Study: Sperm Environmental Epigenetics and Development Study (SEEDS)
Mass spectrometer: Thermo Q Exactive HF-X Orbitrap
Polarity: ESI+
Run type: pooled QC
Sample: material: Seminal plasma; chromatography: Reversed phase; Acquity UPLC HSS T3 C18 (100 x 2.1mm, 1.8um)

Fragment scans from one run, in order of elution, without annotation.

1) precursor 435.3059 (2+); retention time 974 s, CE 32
strong (>30%): 184.0736 425.8013
medium (5-30%): 86.0965 125.0002 256.0011 264.2687 265.2707 426.3023 426.8011 435.3123

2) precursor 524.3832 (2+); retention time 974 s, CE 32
strong (>30%): 104.1071 184.0736
medium (5-30%): 86.0965 125.0001 506.3611

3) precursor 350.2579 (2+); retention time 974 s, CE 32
strong (>30%): 202.8738 218.8680 220.8836 304.9424 322.9550
medium (5-30%): 230.8689 258.8632 274.9766 336.9714 340.9658

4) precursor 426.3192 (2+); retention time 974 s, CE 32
strong (>30%): 426.3228
medium (5-30%): 86.0967 162.9473 180.9570 184.0732 198.9684 240.0329 264.2688 417.3151 417.8166

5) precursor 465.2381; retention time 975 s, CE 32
strong (>30%): 465.2342
medium (5-30%): 176.9930 194.9796
weak (<5%): 143.9030 247.9718 313.2728 387.2042 433.1953

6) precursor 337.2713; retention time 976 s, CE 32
strong (>30%): 202.8735 218.8678 220.8836 290.9657 308.9716 337.2747
medium (5-30%): 201.8663 219.8743 234.9002 242.9054

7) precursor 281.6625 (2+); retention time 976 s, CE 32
strong (>30%): 129.5244 148.5325 157.5376 184.0728 250.1776 281.6631
medium (5-30%): 104.1073 112.9911 272.6563 299.1899

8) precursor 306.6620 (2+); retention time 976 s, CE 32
strong (>30%): 57.0702 71.0856 95.0853 220.8823 221.8830 240.0995 256.0191 259.0031 314.0293 315.0275

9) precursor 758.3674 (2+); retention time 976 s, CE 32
strong (>30%): 184.0735 596.8978 598.8918
medium (5-30%): 405.8727 435.9188 439.9149 594.8995 599.8936 612.9012 916.8470

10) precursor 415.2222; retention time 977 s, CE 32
strong (>30%): 415.2163
medium (5-30%): 176.9922 313.2019
weak (<5%): 91.0530 111.9858 123.0233 156.8405 295.1917 383.2649

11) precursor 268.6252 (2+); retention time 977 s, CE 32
strong (>30%): 95.0854 108.9594 200.8965 213.9557
medium (5-30%): 57.0702 71.0858 195.9459 211.9617 222.9533 240.9646

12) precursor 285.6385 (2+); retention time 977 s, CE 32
strong (>30%): 57.0701 71.0856 95.0855 213.9538 215.9563 216.9547 269.9810 271.9843 272.9812
medium (5-30%): 81.0704

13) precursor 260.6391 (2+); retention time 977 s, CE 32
strong (>30%): 154.9424 201.8654 203.9408 213.9604 216.0417 219.8760 220.8809 246.0505 247.0493 477.2329

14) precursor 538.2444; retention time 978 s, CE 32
strong (>30%): 215.9568 271.9830
medium (5-30%): 185.9463 213.9411 216.9555 228.9413 269.9674 272.9808 538.2399
weak (<5%): 253.9709

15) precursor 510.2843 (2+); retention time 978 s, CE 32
strong (>30%): 215.9570 271.9837 341.3062 538.2396
medium (5-30%): 72.0806 104.1060 216.9525 269.9756 539.2417 896.4525

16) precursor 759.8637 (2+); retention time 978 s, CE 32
strong (>30%): 184.0737 439.9157 598.8911 599.8928
medium (5-30%): 405.8757 435.9200 453.9263 596.8947 757.8660 920.8257

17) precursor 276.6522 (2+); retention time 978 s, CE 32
strong (>30%): 72.9371 147.9903 190.8730 208.8833 235.1690 477.2290
medium (5-30%): 136.9316 206.8689 224.8786 236.8781

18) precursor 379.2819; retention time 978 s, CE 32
strong (>30%): 379.2815

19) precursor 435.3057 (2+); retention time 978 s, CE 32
strong (>30%): 184.0735 425.8017
medium (5-30%): 86.0964 256.0022 264.2687 265.2712 426.3022 426.7999
weak (<5%): 124.9995 185.0770

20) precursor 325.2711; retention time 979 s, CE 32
strong (>30%): 325.2721
medium (5-30%): 202.8739 218.8682 220.8847 278.9425 290.9635 296.9542 308.9723 314.9639
weak (<5%): 80.9484

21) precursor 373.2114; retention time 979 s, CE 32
strong (>30%): 283.2635 373.2071
medium (5-30%): 284.2654
weak (<5%): 80.9473 179.9369 324.9495

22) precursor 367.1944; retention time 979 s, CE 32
strong (>30%): 56.9648 78.0420 80.9491 188.9906 194.9986 302.7893 320.9266 335.1693 338.9320
medium (5-30%): 64.0890

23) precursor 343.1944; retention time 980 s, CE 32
strong (>30%): 343.1983
medium (5-30%): 240.2323 283.2672
weak (<5%): 56.9650 80.9481 194.9993 209.0176 284.2679 294.9586 302.7926

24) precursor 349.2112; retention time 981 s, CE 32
strong (>30%): 200.8777 216.8733 218.8884 272.9820 320.9518
medium (5-30%): 139.0141 140.1091 302.9462

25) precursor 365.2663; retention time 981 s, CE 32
strong (>30%): 218.8682 336.9319
medium (5-30%): 202.8733 219.8703 220.8843 230.8667 318.9213 333.1621 334.1653 337.9306

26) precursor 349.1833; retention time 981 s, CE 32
strong (>30%): 349.1823
medium (5-30%): 272.9832 320.9529
weak (<5%): 74.9856 122.8746 200.8801 216.8726 218.8864 302.7988 302.9473

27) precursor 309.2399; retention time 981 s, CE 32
strong (>30%): 72.9375 190.8739 206.8669 208.8836 294.9574
medium (5-30%): 207.8746 209.8855 224.8768 262.8890 276.9413

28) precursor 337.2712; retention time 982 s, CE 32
strong (>30%): 189.0062 202.8732 218.8675 220.8838 290.9652 308.9783 335.1649 337.2725
medium (5-30%): 174.9910 185.0134

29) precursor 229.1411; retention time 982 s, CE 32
strong (>30%): 80.9476 136.9546 182.9390 184.9560 185.0309 196.9548 197.0410 214.9686 215.0400 218.8682

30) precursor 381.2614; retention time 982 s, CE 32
strong (>30%): 100.1121 302.7848

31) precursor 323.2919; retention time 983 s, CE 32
strong (>30%): 190.8732 208.8833 308.9352
medium (5-30%): 72.9373 84.9372 191.8789 206.8673 218.8657 224.8789 290.9209

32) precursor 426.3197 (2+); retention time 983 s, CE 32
strong (>30%): 417.3136 426.3165
medium (5-30%): 86.0966 162.9476 180.9583 184.0731 198.9693 264.2669 366.1951 417.8146

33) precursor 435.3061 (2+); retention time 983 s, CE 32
strong (>30%): 184.0735 425.8018
medium (5-30%): 86.0965 125.0006 256.0031 264.2687 265.2716 426.3039 426.8008
weak (<5%): 668.5235

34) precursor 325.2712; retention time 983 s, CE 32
strong (>30%): 325.2720
medium (5-30%): 202.8737 218.8691 220.8836 290.9627 296.9528 308.9739 314.9632
weak (<5%): 203.8784 278.9427

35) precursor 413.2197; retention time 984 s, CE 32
strong (>30%): 231.0155 245.0317 259.0474 301.1454
medium (5-30%): 131.0011 166.9848 181.0527 189.0125 195.0658 273.0665

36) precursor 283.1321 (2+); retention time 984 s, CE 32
strong (>30%): 57.0701 69.0705 71.0857 85.1013 95.0858 213.9430 215.9565 216.9550 271.9830 272.9795

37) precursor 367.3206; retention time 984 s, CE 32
strong (>30%): 55.0546 57.0701 67.0543 69.0701 81.0701 83.0856 95.0858 97.1015 109.1017 135.1172

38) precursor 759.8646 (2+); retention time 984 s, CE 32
strong (>30%): 184.0735 439.9170 598.8914 599.8929
medium (5-30%): 405.8750 435.9233 453.9262 596.8980 757.8718 920.8344

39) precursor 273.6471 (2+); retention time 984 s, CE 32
strong (>30%): 202.8725 203.8784 218.8678 219.8721 220.8838
medium (5-30%): 51.9402 67.9350 201.8633 221.8866 234.8997

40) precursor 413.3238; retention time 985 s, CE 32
strong (>30%): 189.0155 231.0140 245.0335 301.1429
medium (5-30%): 131.0012 171.0047 181.0517 195.0699 259.0478 273.0656

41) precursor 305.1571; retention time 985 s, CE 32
strong (>30%): 218.8685 220.8840 305.1584
medium (5-30%): 67.9350 201.8661 202.8732 203.8791 219.8752 234.8992 290.9622

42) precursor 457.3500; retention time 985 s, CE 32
strong (>30%): 457.3528
weak (<5%): 80.0515 120.8494 121.1318 207.0107 302.8157 337.1774

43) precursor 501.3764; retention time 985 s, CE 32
strong (>30%): 501.3782
weak (<5%): 80.9484 168.8284 221.8128

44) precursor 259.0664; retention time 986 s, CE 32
strong (>30%): 215.0404 245.0507
medium (5-30%): 80.9481 167.0199 185.0303 197.0293 201.0244 218.8665 219.8752 227.0473

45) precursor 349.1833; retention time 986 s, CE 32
strong (>30%): 349.1824
medium (5-30%): 272.9818
weak (<5%): 98.8867 139.0159 181.8281 200.8790 216.8732 218.8879 302.9464 320.9557

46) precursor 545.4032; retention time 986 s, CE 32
strong (>30%): 545.4056
weak (<5%): 59.3272 60.5967 100.3661 136.4844 153.6802 302.8045

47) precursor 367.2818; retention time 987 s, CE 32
strong (>30%): 367.2818

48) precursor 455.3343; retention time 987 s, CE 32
strong (>30%): 455.3354
weak (<5%): 80.9480 113.8409 175.0016 201.8680 203.8834 411.8589 416.1762

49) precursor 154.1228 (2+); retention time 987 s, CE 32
strong (>30%): 75.9354 89.9065 90.9034 93.9462 106.9418 108.9584 122.9296 140.9402
medium (5-30%): 91.9669 154.1230

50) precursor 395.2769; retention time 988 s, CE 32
strong (>30%): 395.2808
weak (<5%): 80.9480 216.0501 302.8189

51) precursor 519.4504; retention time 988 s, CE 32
strong (>30%): 519.4539
weak (<5%): 80.9478 129.8532

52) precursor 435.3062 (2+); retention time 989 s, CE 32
strong (>30%): 184.0735 425.8015
medium (5-30%): 86.0966 256.0007 264.2687 265.2711 426.3049 426.7986
weak (<5%): 124.9999 258.9998

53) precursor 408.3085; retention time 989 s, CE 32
strong (>30%): 81.0182 84.0799 166.0053 218.8689 250.1782 266.1712 302.8045 408.3070

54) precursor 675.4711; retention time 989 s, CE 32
strong (>30%): 80.9480
medium (5-30%): 617.5193

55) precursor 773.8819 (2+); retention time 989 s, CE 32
strong (>30%): 184.0735 439.9146 598.8916 757.8647 916.8436
medium (5-30%): 584.9235 596.8938 599.8928 612.8918 758.8655

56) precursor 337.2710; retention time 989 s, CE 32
strong (>30%): 337.2709
medium (5-30%): 201.8655 202.8733 203.8785 208.8841 218.8676 219.8727 220.8840 290.9641 308.9767

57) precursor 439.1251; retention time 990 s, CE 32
strong (>30%): 439.1232
medium (5-30%): 184.0731
weak (<5%): 207.8258 302.7824

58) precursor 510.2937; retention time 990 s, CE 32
strong (>30%): 167.9797 449.2401 510.2935
medium (5-30%): 62.9818 124.9376

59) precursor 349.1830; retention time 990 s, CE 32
strong (>30%): 349.1820
medium (5-30%): 272.9820
weak (<5%): 139.0157 200.8792 216.8723 218.8869 250.9661 263.0743 302.9437 320.9552

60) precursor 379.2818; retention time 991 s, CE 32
strong (>30%): 75.0163 80.9478 302.7779 313.8820 315.1619 333.1770 347.1701 351.1882
